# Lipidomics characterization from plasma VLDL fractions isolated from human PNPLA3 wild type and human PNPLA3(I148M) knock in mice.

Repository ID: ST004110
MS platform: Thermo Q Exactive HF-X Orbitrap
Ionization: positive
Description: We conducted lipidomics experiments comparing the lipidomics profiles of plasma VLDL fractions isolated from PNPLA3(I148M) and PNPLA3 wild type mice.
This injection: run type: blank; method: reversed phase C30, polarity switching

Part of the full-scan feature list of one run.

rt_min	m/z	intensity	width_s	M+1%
24.24	556.442	2.8e5	8	-
24.26	634.634	4.4e5	9	-
24.26	300.202	4.1e5	42	-
24.26	699.713	3.8e5	7	-
24.26	761.672	3.8e5	9	-
24.26	285.167	3.0e5	11	-
24.27	1023.105	4.6e5	62	-
24.27	726.611	4.6e5	21	-
24.27	526.502	3.2e5	23	-
24.27	231.135	3.0e5	16	-
24.29	788.787	3.5e5	10	-
24.29	207.085	3.4e5	17	-
24.29	295.188	3.3e5	13	-
24.29	283.213	3.2e5	9	-
24.29	235.130	3.1e5	9	-
24.29	455.377	3.0e5	8	-
24.29	523.490	2.8e5	17	-
24.29	1092.142	2.7e5	8	-
24.29	1134.227	2.7e5	10	-
24.29	783.806	2.6e5	4	-
24.30	207.124	4.5e5	32	-
24.30	1156.155	4.4e5	36	-
24.30	943.977	4.2e5	22	-
24.30	664.645	3.3e5	12	-
24.31	232.112	4.0e5	77	-
24.31	923.957	4.0e5	16	-
24.31	645.630	3.4e5	7	-
24.33	494.477	3.6e5	13	-
24.34	1066.129	4.8e5	39	-
24.34	951.987	4.3e5	63	-
24.36	239.080	3.6e5	13	-
24.36	243.145	3.5e5	25	-
24.36	269.172	3.1e5	14	-
24.36	266.172	2.6e5	12	-
24.37	227.175	4.2e5	114	-
24.37	443.183	3.4e5	14	-
24.37	1058.055	2.5e5	7	-
24.39	224.829	4.6e5	24	-
24.39	328.254	3.3e5	12	-
24.39	1239.251	2.7e5	10	-
